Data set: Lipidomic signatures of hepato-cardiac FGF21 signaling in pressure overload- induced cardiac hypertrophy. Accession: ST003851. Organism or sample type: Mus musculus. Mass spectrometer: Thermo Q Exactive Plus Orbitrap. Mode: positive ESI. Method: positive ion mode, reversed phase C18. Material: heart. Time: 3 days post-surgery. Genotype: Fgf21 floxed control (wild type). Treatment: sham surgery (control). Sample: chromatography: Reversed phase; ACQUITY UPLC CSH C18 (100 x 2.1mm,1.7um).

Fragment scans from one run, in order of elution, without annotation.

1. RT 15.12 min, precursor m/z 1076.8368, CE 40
{"masses": [85.1017, 102.1280], "heights": [19, 100]}

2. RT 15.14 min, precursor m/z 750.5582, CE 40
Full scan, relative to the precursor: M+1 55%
{"masses": [88.1126], "heights": [100]}

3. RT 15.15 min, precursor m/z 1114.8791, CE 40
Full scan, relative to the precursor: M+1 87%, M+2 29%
{"masses": [88.1126, 184.0728, 508.3522], "heights": [100, 5, 4]}

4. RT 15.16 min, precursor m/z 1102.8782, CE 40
{"masses": [85.1018, 102.1281], "heights": [19, 100]}

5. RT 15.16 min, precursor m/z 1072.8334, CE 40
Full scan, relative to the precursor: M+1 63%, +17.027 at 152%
{"masses": [88.1127, 102.1281, 169.9321, 184.0729, 276.2658, 372.3631, 394.8696, 583.2724, 584.3254], "heights": [89, 100, 51, 83, 68, 62, 56, 57, 58]}

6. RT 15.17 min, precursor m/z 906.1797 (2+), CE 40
{"masses": [145.0492, 202.1069, 283.2623, 284.1845, 284.2659, 285.1811, 324.2158, 340.3200, 341.3232, 366.3357, 453.8424, 595.4312, 595.9311, 623.4995, 906.1728, 1106.7732, 1389.9647, 1390.9629], "heights": [26, 53, 87, 8, 14, 7, 8, 94, 19, 8, 8, 12, 9, 9, 100, 9, 12, 11]}

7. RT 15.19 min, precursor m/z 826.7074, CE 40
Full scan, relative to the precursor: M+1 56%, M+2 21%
{"masses": [60.0818, 67.0550, 69.0703, 71.0861, 81.0702, 83.0860, 84.0812, 86.0966, 88.1125, 95.0856, 102.1278, 123.1164, 184.0734, 185.0806, 202.1071, 355.4128, 553.4454, 663.6254], "heights": [42, 54, 35, 32, 68, 33, 36, 33, 89, 55, 55, 36, 100, 51, 39, 30, 42, 79]}

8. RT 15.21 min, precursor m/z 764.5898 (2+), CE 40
{"masses": [123.1168, 128.1068, 145.0492, 202.1070, 283.2624, 284.1839, 284.2654, 324.2160, 340.3201, 341.3235, 366.3346, 453.8415, 623.4988, 636.4688, 764.5892, 823.6018, 1106.7775, 1107.7830], "heights": [13, 3, 9, 19, 40, 3, 3, 2, 43, 3, 3, 10, 5, 2, 100, 4, 8, 2]}

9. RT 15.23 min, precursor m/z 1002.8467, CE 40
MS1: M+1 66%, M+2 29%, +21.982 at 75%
{"masses": [85.1017, 102.1281], "heights": [20, 100]}

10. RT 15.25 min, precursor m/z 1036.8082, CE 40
{"masses": [74.0969, 104.9630, 210.9686, 257.0481, 464.0521, 631.6469, 721.9446], "heights": [100, 44, 44, 45, 57, 46, 52]}

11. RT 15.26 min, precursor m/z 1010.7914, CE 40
{"masses": [88.1124, 217.0280, 257.7257, 260.1316, 351.3047, 563.2244, 765.0886, 829.0987], "heights": [100, 59, 58, 69, 63, 69, 65, 74]}

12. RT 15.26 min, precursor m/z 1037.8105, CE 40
{"masses": [74.0972, 88.0881, 88.1126, 172.8010, 355.4184, 468.9164, 480.5500, 1034.4408], "heights": [100, 41, 58, 47, 38, 42, 42, 52]}

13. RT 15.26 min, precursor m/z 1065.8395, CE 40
{"masses": [88.1126, 89.1158], "heights": [100, 9]}

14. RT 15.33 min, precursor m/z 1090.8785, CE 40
{"masses": [88.1125], "heights": [100]}

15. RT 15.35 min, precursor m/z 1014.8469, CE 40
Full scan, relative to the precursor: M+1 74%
{"masses": [88.1126], "heights": [100]}

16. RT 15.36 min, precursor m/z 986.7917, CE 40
{"masses": [103.8599, 130.1617, 297.2949, 571.9491, 777.6459, 894.5522], "heights": [89, 80, 89, 100, 87, 98]}

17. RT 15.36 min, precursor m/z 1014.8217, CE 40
{"masses": [88.1126], "heights": [100]}

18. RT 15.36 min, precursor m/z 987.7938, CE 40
{"masses": [74.0972, 86.9901, 88.1126, 102.0919, 102.1282, 176.0333, 231.1622, 335.0192, 943.0782], "heights": [65, 38, 100, 83, 64, 42, 49, 52, 57]}

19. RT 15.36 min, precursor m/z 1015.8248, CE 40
{"masses": [88.1126, 89.1157], "heights": [100, 8]}

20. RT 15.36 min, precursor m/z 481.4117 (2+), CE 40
{"masses": [67.0549, 69.0707, 71.0861, 81.0705, 84.0813, 95.0860, 102.0917, 123.1168, 128.1072, 197.0808, 283.2623, 284.2660, 340.3201, 341.3235, 353.2926, 481.4112, 540.4249, 679.5588], "heights": [4, 2, 3, 22, 14, 8, 35, 22, 3, 5, 54, 4, 47, 4, 3, 100, 12, 4]}

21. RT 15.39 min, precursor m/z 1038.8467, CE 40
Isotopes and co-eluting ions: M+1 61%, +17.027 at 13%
{"masses": [88.1126], "heights": [100]}

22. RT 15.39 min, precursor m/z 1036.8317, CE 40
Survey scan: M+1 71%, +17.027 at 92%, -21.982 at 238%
{"masses": [88.1127, 126.9204, 239.8440, 315.9383, 467.3650, 743.3630, 777.4846], "heights": [93, 89, 77, 86, 100, 93, 88]}

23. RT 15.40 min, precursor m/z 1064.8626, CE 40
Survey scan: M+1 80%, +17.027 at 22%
{"masses": [88.1126], "heights": [100]}

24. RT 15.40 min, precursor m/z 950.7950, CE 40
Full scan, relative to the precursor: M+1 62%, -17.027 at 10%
{"masses": [71.0862, 88.0763, 88.1125], "heights": [5, 4, 100]}

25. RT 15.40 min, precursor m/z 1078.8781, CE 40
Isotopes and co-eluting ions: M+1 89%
{"masses": [85.1017, 102.1280], "heights": [18, 100]}

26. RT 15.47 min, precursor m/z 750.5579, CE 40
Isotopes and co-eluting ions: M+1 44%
{"masses": [88.1125], "heights": [100]}

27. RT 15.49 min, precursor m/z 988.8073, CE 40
{"masses": [74.0971, 88.1126, 91.9360, 103.9072, 126.8647, 154.9665, 501.8332, 537.9662], "heights": [100, 66, 28, 30, 26, 25, 28, 28]}

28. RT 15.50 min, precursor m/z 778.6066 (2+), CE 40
{"masses": [116.1435, 123.1169, 128.1068, 145.0493, 202.1070, 283.2623, 284.1848, 311.2936, 324.2162, 340.3201, 368.3513, 369.3549, 453.8414, 467.8567, 778.6049, 851.6293, 1106.7745, 1134.8105], "heights": [4, 11, 2, 10, 19, 19, 3, 18, 3, 21, 21, 2, 4, 4, 100, 2, 4, 4]}

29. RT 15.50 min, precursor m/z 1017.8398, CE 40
{"masses": [88.1126, 89.1158], "heights": [100, 8]}

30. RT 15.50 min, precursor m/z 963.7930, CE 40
{"masses": [74.0972, 88.1126, 113.8662, 330.9618, 724.0109, 941.7230], "heights": [59, 100, 38, 50, 41, 50]}

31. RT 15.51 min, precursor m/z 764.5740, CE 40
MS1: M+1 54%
{"masses": [60.0816, 102.1280], "heights": [10, 100]}

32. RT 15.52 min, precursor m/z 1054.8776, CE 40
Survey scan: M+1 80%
{"masses": [74.0970, 85.1017, 102.1280], "heights": [4, 18, 100]}

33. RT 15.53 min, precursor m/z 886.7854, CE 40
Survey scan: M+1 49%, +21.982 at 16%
{"masses": [67.0549, 74.0971, 81.0704, 86.0969, 88.1125, 91.0548, 95.0857, 184.0735, 229.1591, 245.1993, 277.2162, 286.3476, 736.5052, 754.8857, 756.6504], "heights": [65, 75, 99, 52, 68, 71, 58, 100, 54, 49, 59, 63, 81, 67, 53]}

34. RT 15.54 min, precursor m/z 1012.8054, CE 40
{"masses": [70.9400, 79.0547, 81.0704, 84.0812, 88.1126, 91.0548, 97.0704, 102.0916, 133.0856, 180.1108, 899.0309], "heights": [60, 86, 85, 90, 77, 100, 73, 96, 61, 63, 79]}

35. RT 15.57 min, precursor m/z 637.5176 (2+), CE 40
{"masses": [95.0858, 102.0916, 123.1167, 145.0492, 202.1069, 283.2622, 284.2658, 311.2935, 312.2967, 340.3199, 341.3232, 368.3511, 369.3547, 637.5179, 823.6005, 824.6021, 851.6313, 852.6349], "heights": [5, 47, 18, 9, 16, 27, 5, 24, 6, 30, 7, 28, 8, 100, 7, 4, 7, 4]}

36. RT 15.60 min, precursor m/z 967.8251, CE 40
{"masses": [88.1125, 89.1158], "heights": [100, 9]}

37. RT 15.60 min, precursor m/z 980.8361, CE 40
{"masses": [85.1017, 102.1280], "heights": [19, 100]}

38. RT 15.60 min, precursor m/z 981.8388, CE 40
{"masses": [85.1017, 102.1280, 103.1313], "heights": [17, 100, 10]}

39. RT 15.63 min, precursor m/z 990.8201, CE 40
{"masses": [88.1125], "heights": [100]}

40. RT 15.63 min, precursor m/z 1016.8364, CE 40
{"masses": [88.1126], "heights": [100]}

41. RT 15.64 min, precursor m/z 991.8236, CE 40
{"masses": [88.1126, 89.1157], "heights": [100, 8]}

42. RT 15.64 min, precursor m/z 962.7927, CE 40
{"masses": [69.0704, 81.0704, 88.1125, 91.0542, 93.0704, 117.0136, 184.1238, 509.9635, 699.0159, 881.5909, 933.1088], "heights": [42, 43, 100, 44, 61, 50, 45, 67, 67, 53, 68]}

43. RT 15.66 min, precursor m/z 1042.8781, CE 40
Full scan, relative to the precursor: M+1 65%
{"masses": [88.1126, 184.0730], "heights": [100, 3]}

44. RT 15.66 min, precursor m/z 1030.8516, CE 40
{"masses": [85.1017, 102.1281], "heights": [20, 100]}

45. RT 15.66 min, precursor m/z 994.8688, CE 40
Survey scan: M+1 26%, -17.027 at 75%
{"masses": [88.1126, 89.1158, 184.0732], "heights": [100, 16, 5]}

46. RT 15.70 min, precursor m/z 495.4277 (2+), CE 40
{"masses": [71.0863, 81.0704, 84.0813, 95.0860, 102.0916, 123.1168, 128.1070, 283.2623, 284.2658, 311.2934, 312.2966, 340.3201, 368.3513, 369.3544, 495.4266, 540.4241, 568.4572, 679.5604], "heights": [2, 21, 13, 5, 34, 23, 2, 30, 2, 26, 2, 23, 23, 2, 100, 7, 6, 2]}

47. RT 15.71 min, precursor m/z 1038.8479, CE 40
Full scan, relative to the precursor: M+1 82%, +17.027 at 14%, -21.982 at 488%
{"masses": [81.0705, 88.1125, 91.0554, 102.1280, 173.9122, 184.0733, 186.2105, 211.8643, 527.1641, 598.8076, 629.3781, 752.3671, 953.7497], "heights": [67, 84, 41, 100, 40, 62, 36, 35, 40, 40, 39, 42, 74]}

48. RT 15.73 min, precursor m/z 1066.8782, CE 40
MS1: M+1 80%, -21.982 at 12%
{"masses": [88.1125], "heights": [100]}

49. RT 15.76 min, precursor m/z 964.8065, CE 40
{"masses": [67.0548, 69.9293, 74.0970, 88.1123, 120.9728, 218.2222, 225.8333, 606.7327, 624.1003, 757.4793], "heights": [33, 31, 100, 51, 36, 35, 38, 35, 38, 38]}

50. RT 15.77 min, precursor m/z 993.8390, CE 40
{"masses": [88.1125, 89.1157], "heights": [100, 8]}

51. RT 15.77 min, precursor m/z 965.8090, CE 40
{"masses": [74.0971, 81.0702, 326.2565, 373.4470, 612.4614, 883.8672], "heights": [100, 42, 44, 47, 45, 57]}

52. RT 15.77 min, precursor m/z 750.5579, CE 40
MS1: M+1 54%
{"masses": [88.1126], "heights": [100]}

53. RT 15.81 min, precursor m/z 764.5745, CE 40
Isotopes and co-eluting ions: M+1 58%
{"masses": [60.0817, 102.1281], "heights": [10, 100]}

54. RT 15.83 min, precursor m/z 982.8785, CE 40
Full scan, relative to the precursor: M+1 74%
{"masses": [85.1017, 102.1281], "heights": [17, 100]}

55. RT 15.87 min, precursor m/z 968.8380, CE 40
{"masses": [88.1126], "heights": [100]}

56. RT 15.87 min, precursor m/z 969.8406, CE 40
{"masses": [88.1126, 89.1158], "heights": [100, 8]}

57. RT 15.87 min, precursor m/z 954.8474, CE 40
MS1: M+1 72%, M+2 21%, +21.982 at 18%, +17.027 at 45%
{"masses": [74.0971], "heights": [100]}

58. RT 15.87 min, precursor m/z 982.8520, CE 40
{"masses": [85.1017, 102.1280], "heights": [16, 100]}

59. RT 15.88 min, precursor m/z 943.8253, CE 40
{"masses": [88.1126, 89.1158], "heights": [100, 10]}

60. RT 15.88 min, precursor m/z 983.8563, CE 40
{"masses": [85.1017, 102.1281, 103.1312], "heights": [15, 100, 11]}
